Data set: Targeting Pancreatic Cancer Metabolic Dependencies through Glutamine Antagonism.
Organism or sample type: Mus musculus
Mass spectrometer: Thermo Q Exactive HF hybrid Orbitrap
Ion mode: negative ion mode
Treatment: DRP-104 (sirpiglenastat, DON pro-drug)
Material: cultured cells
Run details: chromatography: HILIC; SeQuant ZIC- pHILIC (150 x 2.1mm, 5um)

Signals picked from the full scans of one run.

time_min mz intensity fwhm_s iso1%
2.56 329.3050 3.8e4 35 -
2.56 78.0035 3.6e4 12 -
2.56 78.0328 3.1e4 26 -
2.56 816.5728 3.0e4 31 -
2.56 315.1881 2.6e4 27 -
2.58 329.2476 1.2e5 27 -
2.58 121.8971 8.5e4 9 -
2.58 78.0171 8.1e4 9 -
2.58 314.0293 8.0e4 18 -
2.58 78.0399 7.6e4 15 -
2.58 78.0516 4.3e4 26 -
2.58 78.0055 4.1e4 14 -
2.61 509.2867 1.4e5 24 23
2.61 295.2633 1.2e5 28 -
2.61 297.2425 1.0e5 21 30
2.61 313.2739 9.3e4 31 25
2.61 301.2161 8.9e4 18 -
2.61 763.5571 8.5e4 38 53
2.61 78.0293 8.0e4 22 -
2.61 78.0406 7.5e4 8 -
2.61 724.5263 6.7e4 67 -
2.61 239.2371 6.6e4 26 -
2.61 328.2352 6.2e4 16 -
2.61 227.2621 5.3e4 19 -
2.61 121.9283 4.1e4 23 -
2.61 298.1555 3.9e4 18 -
2.61 121.9645 3.7e4 25 -
2.61 295.2271 3.5e4 27 -
2.61 287.2582 3.3e4 29 -
2.61 868.5673 3.2e4 31 -
2.61 830.5890 3.1e4 35 74
2.61 303.3278 3.1e4 20 -
2.61 390.2387 3.1e4 23 -
2.61 78.0435 3.1e4 28 -
2.61 99.9243 3.0e4 11 -
2.61 319.1902 3.0e4 18 -
2.61 698.5108 2.7e4 50 -
2.64 121.9209 1.3e5 6 -
2.64 248.0793 1.3e5 13 -
2.64 121.9429 1.1e5 6 -
2.64 621.3021 1.0e5 24 36
2.64 78.0179 1.0e5 6 -
2.64 299.2581 6.8e4 24 -
2.64 525.3007 5.2e4 28 -
2.64 239.1278 4.9e4 18 -
2.64 293.0827 4.7e4 6 -
2.64 143.9143 4.6e4 21 -
2.64 249.1522 4.6e4 13 -
2.64 437.2657 4.6e4 37 -
2.64 716.5209 4.2e4 115 -
2.64 121.8755 3.9e4 32 -
2.64 321.2428 3.1e4 18 -
2.64 278.1867 2.9e4 21 -
2.64 303.1439 2.7e4 14 -
2.64 117.9272 2.7e4 14 -
2.66 281.3356 1.8e5 15 27
2.66 121.8986 1.0e5 15 -
2.66 293.2653 8.9e4 16 -
2.66 205.1589 8.2e4 23 -
2.66 78.0183 7.6e4 9 -
2.66 487.6753 5.7e4 30 -
2.66 623.3177 4.2e4 30 -
2.66 78.0066 3.9e4 17 -
2.66 78.0515 3.7e4 12 -
2.66 842.5519 3.2e4 46 -
2.66 157.0496 3.1e4 19 -
2.66 124.0390 3.1e4 26 -
2.68 121.9212 1.3e5 14 -
2.68 225.1851 1.1e5 16 -
2.68 78.0414 9.1e4 12 -
2.68 256.1610 8.7e4 28 -
2.68 742.5368 5.9e4 59 49
2.68 277.2168 5.7e4 21 -
2.68 766.5384 4.7e4 51 55
2.68 381.2021 4.1e4 57 -
2.68 316.0243 3.9e4 23 -
2.68 319.2268 3.8e4 21 -
2.68 207.1382 3.7e4 16 -
2.68 419.2559 3.2e4 48 -
2.68 361.2953 3.2e4 21 -
2.68 78.0360 3.2e4 23 -
2.68 313.2376 2.8e4 22 -
2.68 149.0455 2.8e4 43 -
2.68 78.0351 2.8e4 42 -
2.68 481.2560 2.8e4 17 -
2.68 291.2322 2.7e4 24 -
2.68 465.3174 2.7e4 38 -
2.71 524.2973 1.9e5 28 -
2.71 223.0275 1.2e5 38 -
2.71 380.1352 1.1e5 22 21
2.71 269.2116 9.8e4 15 -
2.71 584.3550 9.7e4 35 -
2.71 319.1539 9.0e4 13 -
2.71 750.5424 8.9e4 57 50
2.71 271.2273 8.9e4 16 -
2.71 295.1539 8.7e4 12 -
2.71 253.1437 8.1e4 16 -
2.71 619.2865 8.0e4 24 -
2.71 121.9224 7.9e4 13 -
2.71 209.1538 7.1e4 13 -
2.71 723.5139 6.7e4 46 -
2.71 279.1958 6.3e4 15 -
2.71 78.0193 6.2e4 7 -
2.71 213.1851 5.6e4 12 -
2.71 134.8932 5.6e4 23 -
2.71 121.9018 4.8e4 8 -
2.71 568.3591 4.8e4 34 -
2.71 325.1646 4.8e4 24 -
2.71 308.2950 4.5e4 35 -
2.71 749.5289 4.2e4 50 -
2.71 725.5297 3.5e4 46 -
2.71 195.1380 3.5e4 11 -
2.71 248.5812 3.4e4 22 -
2.71 121.9337 3.4e4 29 -
2.71 78.0343 3.3e4 26 -
2.71 121.9661 3.2e4 11 -
2.71 291.1596 3.2e4 18 -
2.71 305.1387 2.8e4 12 -
2.71 78.0306 2.8e4 31 -
2.71 700.4988 2.8e4 41 -
2.71 78.0202 2.7e4 14 -
2.71 78.0444 2.7e4 26 -
2.71 225.1486 2.7e4 20 -
2.73 582.3394 1.7e5 33 32
2.73 239.0588 1.6e5 36 -
2.73 283.3521 1.3e5 17 21
2.73 480.3080 1.2e5 36 29
2.73 220.1458 1.1e5 13 -
2.73 462.2976 8.9e4 33 31
2.73 778.5569 8.3e4 181 49
2.73 121.9433 8.1e4 11 -
2.73 804.5733 7.4e4 172 -
2.73 889.5775 7.3e4 10 -
2.73 374.1157 5.6e4 16 -
2.73 487.6854 5.6e4 11 -
2.73 256.3116 5.1e4 13 -
2.73 251.2010 5.0e4 25 -
2.73 241.0712 4.8e4 19 -
2.73 374.3785 4.4e4 13 -
2.73 91.0054 4.2e4 30 -
2.73 91.0382 4.1e4 17 -
2.73 235.1696 4.0e4 27 -
2.73 281.1751 3.6e4 13 -
2.73 311.2217 3.3e4 21 -
2.73 243.1959 3.3e4 22 -
2.73 327.1800 3.2e4 36 -
2.73 503.1885 3.1e4 20 -
2.73 78.0317 3.0e4 22 -
2.73 78.0463 2.9e4 30 -
2.73 212.8340 2.9e4 11 -
2.73 215.1644 2.8e4 20 -
2.73 121.9251 2.7e4 33 -
2.73 806.5525 2.7e4 47 -
2.73 297.0465 2.7e4 36 -
2.75 78.0187 7.7e4 14 -
2.75 185.1538 7.5e4 13 -
2.75 78.0299 5.6e4 26 -
2.75 299.0254 5.0e4 17 -
2.75 297.1700 4.4e4 19 -
2.75 267.1592 3.7e4 25 -
2.75 285.2064 3.0e4 16 -
2.75 78.0422 2.9e4 15 -
2.75 179.0552 2.8e4 45 -
2.78 295.1814 6.1e4 15 -
2.78 291.1230 5.0e4 14 -
2.78 78.0286 4.8e4 5 -
2.78 479.2962 4.7e4 28 -
2.78 293.1390 4.0e4 18 -
2.78 197.1537 3.8e4 17 -
2.78 244.1081 3.2e4 14 -
2.78 572.2904 2.9e4 25 -
2.78 94.9964 2.8e4 10 -
2.78 223.1332 2.8e4 19 -
2.80 215.9696 7.5e4 10 -
2.80 321.1697 4.8e4 17 -
2.80 307.1543 4.4e4 17 -
2.80 220.0827 3.5e4 20 -
2.80 226.1804 3.3e4 26 -
2.80 217.9667 2.8e4 9 -
2.82 464.3130 1.1e5 36 -
2.82 121.8993 7.1e4 24 -
2.82 157.0862 6.7e4 14 -
2.85 478.2922 1.4e5 32 -
2.85 270.1162 1.2e5 11 -
2.85 571.2866 9.3e4 27 -
2.85 435.2502 9.2e4 33 -
2.85 274.1234 9.0e4 12 -
2.85 157.1576 7.5e4 14 -
2.85 78.0407 5.8e4 12 -
2.85 601.3235 3.7e4 27 -
2.85 494.2512 2.7e4 16 -
2.85 297.1336 2.7e4 37 -
2.85 349.9809 2.7e4 11 -
2.85 570.3758 2.6e4 39 -
2.85 383.2064 2.6e4 29 -
2.88 333.1969 1.7e5 14 -
2.88 311.1855 1.7e5 14 27
2.88 281.1652 8.6e4 14 -
2.88 283.1798 8.3e4 14 -
2.88 351.2166 6.5e4 18 -
